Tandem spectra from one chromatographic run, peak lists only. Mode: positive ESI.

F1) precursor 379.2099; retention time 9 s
149.023 49
154.935 9
196.943 27
214.954 100
217.017 8
232.967 11
256.883 10
256.963 45
257.004 22
258.947 13
258.962 15
261.155 8
275.012 27
318.937 13

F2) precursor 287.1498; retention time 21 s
71.034 47
73.032 23
88.059 21
113.053 30
127.927 10
144.951 34
161.975 11
177.031 10
179.030 100
180.928 16
181.027 39
184.160 10
197.953 10
241.084 33

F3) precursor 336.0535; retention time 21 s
71.035 17
88.060 16
105.090 4
177.034 100
302.109 14

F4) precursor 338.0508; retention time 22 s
71.040 19
73.032 4
88.063 14
105.088 6
177.043 100
179.040 91
230.043 5
232.043 8
283.054 8
285.043 12

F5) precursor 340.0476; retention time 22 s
71.039 18
73.034 14
88.065 13
90.060 18
177.042 34
179.040 100
181.036 43
232.044 23
279.097 10
279.120 12
287.037 8
323.097 67
323.114 15

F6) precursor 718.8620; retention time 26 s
136.941 12
218.945 31
276.909 31
292.877 49
300.948 21
316.923 12
440.908 12
456.882 26
472.858 15
538.882 42
554.859 27
620.877 15
636.839 16
718.862 100

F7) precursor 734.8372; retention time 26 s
136.940 16
276.904 19
292.875 67
300.949 30
308.850 12
316.920 28
440.908 17
456.877 53
472.854 24
554.863 52
570.839 15
578.914 12
636.864 22
734.837 100

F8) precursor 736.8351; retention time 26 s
292.878 51
294.871 80
294.932 40
316.923 48
376.929 64
392.906 100
458.881 76
474.852 47
538.882 43
556.846 58
572.822 39
580.907 43
638.864 60
638.907 63

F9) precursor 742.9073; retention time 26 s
136.940 22
218.945 20
284.975 14
300.947 62
316.921 33
382.951 14
398.929 19
464.949 42
480.930 53
546.954 15
562.929 72
578.903 39
644.930 23
742.905 100

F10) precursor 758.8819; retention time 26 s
136.940 15
218.943 25
234.918 13
300.946 38
316.920 58
398.925 24
414.902 10
480.924 47
496.903 28
562.931 27
578.903 71
594.878 21
660.907 27
758.882 100

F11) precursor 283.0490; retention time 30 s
96.950 1
102.967 2
114.962 14
171.028 2
176.879 2
181.081 3
227.082 6
283.050 100

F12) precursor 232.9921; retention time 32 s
111.118 2
121.037 4
232.995 100

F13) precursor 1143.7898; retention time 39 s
376.260 58
393.287 100
751.512 29
768.538 83
1143.789 16

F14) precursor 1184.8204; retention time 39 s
434.313 100
809.563 33
1184.815 10

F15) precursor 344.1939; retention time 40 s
59.062 55
85.029 23
152.061 5
153.071 5
201.053 16
215.025 5
251.043 7
285.204 8
286.144 37
327.078 100
327.198 5
344.197 50

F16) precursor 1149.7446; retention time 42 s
398.242 32
399.246 22
773.494 35
774.495 100
1149.757 5

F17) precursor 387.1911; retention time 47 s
105.070 5
175.016 40
227.049 5
231.079 7
275.069 10
313.121 5
314.121 13
331.131 100
370.187 26
387.193 94

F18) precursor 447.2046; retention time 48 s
59.064 5
165.030 10
195.035 9
241.065 4
253.089 3
261.118 3
297.128 7
353.187 14
386.904 3
391.109 6
391.146 6
401.338 5
429.338 8
447.205 100

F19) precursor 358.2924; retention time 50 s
85.029 14
98.976 6
228.094 4
229.045 5
256.965 64
274.977 10
299.221 6
323.264 6
341.094 100
341.260 6
358.296 97

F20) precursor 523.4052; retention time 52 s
260.993 7
337.025 5
338.027 8
393.089 13
394.090 27
449.148 20
450.154 100
506.218 10
523.401 6

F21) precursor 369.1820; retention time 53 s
83.051 12
129.072 4
175.015 7
227.047 7
257.054 12
313.121 100
352.231 7
369.180 71

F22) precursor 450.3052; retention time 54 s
59.063 44
119.085 19
147.119 12
337.022 22
338.026 23
391.167 15
394.094 59
397.298 16
406.227 15
409.174 13
432.358 23
432.893 33
433.162 100
433.204 49

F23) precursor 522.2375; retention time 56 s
260.993 6
337.027 12
393.087 43
449.149 100
505.216 8
522.239 13

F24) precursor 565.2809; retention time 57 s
59.062 7
116.967 2
195.034 4
356.979 2
371.053 10
393.091 1
443.324 1
449.165 2
503.286 2
505.311 8
508.311 1
509.220 13
548.287 1
565.278 100

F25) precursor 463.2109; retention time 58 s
59.063 24
195.035 2
227.176 1
239.129 1
243.221 1
342.027 2
344.992 3
376.254 3
403.145 6
403.216 1
409.316 1
445.365 1
446.131 1
463.214 100

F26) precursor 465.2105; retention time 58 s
59.063 22
195.041 4
279.235 4
349.093 4
361.246 10
387.320 6
401.347 5
405.152 4
411.316 4
411.330 5
429.336 17
447.347 25
448.213 10
465.210 100

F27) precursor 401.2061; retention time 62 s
59.062 100
149.021 4
214.951 7
239.132 7
240.133 8
256.962 7
289.066 10
296.960 22
341.100 5
384.289 5

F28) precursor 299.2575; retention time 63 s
57.071 19
59.062 21
85.102 11
95.090 16
96.950 14
130.938 100
187.002 96
217.017 82
239.000 55
239.131 41
243.061 55
257.141 19
281.243 87
299.254 52

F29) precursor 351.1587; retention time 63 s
109.104 6
133.028 7
193.064 77
202.076 29
221.099 22
231.094 6
232.988 17
233.050 6
233.059 14
259.075 14
259.098 16
277.086 100
351.154 11

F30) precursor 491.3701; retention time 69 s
59.066 5
195.039 11
267.044 5
297.263 8
323.101 5
403.370 10
430.897 6
431.187 4
432.213 7
455.346 9
455.365 8
473.348 13
473.371 9
491.369 100

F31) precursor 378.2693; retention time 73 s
55.057 8
83.090 11
100.113 100
185.091 21
214.965 23
256.961 67
257.969 46
259.145 17
262.048 8
273.987 13
275.972 13
279.092 56
297.008 9
361.221 7

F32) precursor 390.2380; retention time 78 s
57.072 6
57.085 3
116.969 17
117.973 6
195.036 32
196.038 28
222.122 11
263.242 3
306.187 36
349.062 5
355.252 3
355.280 10
372.056 15
390.237 100

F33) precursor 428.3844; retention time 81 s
59.063 41
88.078 2
91.048 4
393.312 6
410.314 2
428.386 100

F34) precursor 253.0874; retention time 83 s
59.063 30
116.968 58
195.036 100

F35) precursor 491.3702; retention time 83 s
59.063 1
195.032 5
323.103 26
473.345 24
491.368 100

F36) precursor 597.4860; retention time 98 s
59.063 27
104.108 18
162.943 3
431.193 3
478.263 2
496.334 7
498.356 3
513.197 4
534.289 2
535.288 27
535.323 3
553.286 2
562.408 2
597.483 100

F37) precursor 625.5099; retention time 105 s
59.063 13
195.042 7
237.081 5
431.304 9
459.249 12
487.335 10
496.345 5
505.331 5
518.319 12
518.347 7
528.322 7
589.465 6
608.455 8
625.510 100

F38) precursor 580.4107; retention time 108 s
184.074 16
504.344 5
522.354 100

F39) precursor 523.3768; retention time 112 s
86.098 4
104.107 24
105.111 6
125.000 6
184.073 100
185.077 27
340.294 6
505.346 54

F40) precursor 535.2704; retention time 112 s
59.063 20
195.034 6
229.004 2
232.989 3
255.157 6
319.193 2
414.941 3
414.968 5
435.167 2
474.976 3
475.215 2
476.223 2
518.395 4
535.269 100

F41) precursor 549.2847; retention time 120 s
59.062 17
104.106 2
183.043 1
184.075 5
185.076 3
195.031 2
229.002 1
355.290 1
435.172 4
489.241 2
489.333 2
490.244 3
531.351 1
549.284 100

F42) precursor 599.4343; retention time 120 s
59.063 6
319.194 100
337.204 12
599.434 66

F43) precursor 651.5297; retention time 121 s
59.062 16
111.091 1
184.075 4
371.035 2
457.319 4
651.526 100

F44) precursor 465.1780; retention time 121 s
113.003 14
195.036 12
213.051 17
259.010 28
313.132 10
331.129 18
377.089 14
387.199 14
405.183 14
409.131 19
433.146 10
447.340 13
448.351 9
465.182 100

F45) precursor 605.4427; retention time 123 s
217.017 27
325.211 100
411.048 30
588.337 4
605.436 71

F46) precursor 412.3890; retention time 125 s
59.063 93
100.112 8
149.025 6
217.018 26
218.024 26
232.984 10
250.990 7
293.006 21
352.043 13
354.328 4
412.389 100

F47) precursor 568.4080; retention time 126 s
184.073 13
492.343 6
510.354 100
568.404 16

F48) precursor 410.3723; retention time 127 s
59.063 50
149.024 18
167.036 2
261.151 2
352.322 2
393.226 7
393.329 4
410.374 100

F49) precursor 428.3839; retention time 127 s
59.062 37
265.223 3
307.194 7
308.198 33
368.223 8
369.212 26
369.239 5
372.223 5
375.322 20
393.329 17
410.273 5
411.272 3
411.347 4
428.383 100

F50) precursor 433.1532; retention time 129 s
57.072 2
147.022 2
147.116 5
159.079 3
213.167 2
215.142 6
223.052 12
244.996 4
271.206 9
279.115 11
321.027 18
335.179 17
377.090 34
433.152 100

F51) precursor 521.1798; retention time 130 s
59.063 21
59.066 12
147.025 6
184.076 14
195.039 33
213.047 31
259.016 96
401.181 27
409.105 16
465.176 100
465.199 23
503.394 36
503.423 24
521.182 79

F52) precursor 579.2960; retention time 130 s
59.064 17
185.117 1
186.132 2
195.037 1
259.014 2
281.150 1
319.183 1
355.219 2
465.184 11
497.401 3
561.372 2
561.452 2
561.494 13
579.289 100

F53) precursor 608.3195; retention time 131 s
104.109 4
279.234 2
309.219 3
433.194 4
445.202 6
463.209 2
489.239 5
492.278 9
548.298 9
548.342 1
555.440 5
573.447 11
591.460 11
608.322 100

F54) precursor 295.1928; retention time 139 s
56.967 1
71.953 1
110.979 1
116.968 7
134.978 1
167.036 1
195.035 11
196.041 1
201.044 1
225.111 1
237.083 11
277.103 1
295.194 100

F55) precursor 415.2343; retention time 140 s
295.194 100
313.205 21
355.217 20

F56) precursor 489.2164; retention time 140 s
146.873 3
147.021 12
148.889 4
175.020 3
232.984 25
241.066 7
251.001 5
294.996 5
295.195 3
321.028 26
377.091 55
387.118 3
433.151 24
489.222 100

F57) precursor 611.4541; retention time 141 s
295.195 100
313.206 22
355.218 13
551.432 78
569.441 6
576.471 9
594.478 5

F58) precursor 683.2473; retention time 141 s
195.037 12
232.984 7
324.906 8
366.954 4
427.010 100
445.025 18
489.345 7
683.252 71

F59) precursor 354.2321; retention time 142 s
103.076 9
175.132 8
233.984 7
295.194 100
313.197 4
313.207 13
354.227 27

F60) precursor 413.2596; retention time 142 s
217.016 17
219.022 21
232.983 54
293.005 75
295.193 100
311.015 14
313.201 13
353.052 14
353.150 25
353.232 7
354.222 17
354.238 7
377.206 7
396.311 10

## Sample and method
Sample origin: Homo sapiens
Study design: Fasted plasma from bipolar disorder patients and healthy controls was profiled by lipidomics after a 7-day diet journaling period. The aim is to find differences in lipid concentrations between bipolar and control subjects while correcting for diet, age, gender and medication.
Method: positive mode QTOF
Material: fasted plasma
Clinical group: healthy control
Data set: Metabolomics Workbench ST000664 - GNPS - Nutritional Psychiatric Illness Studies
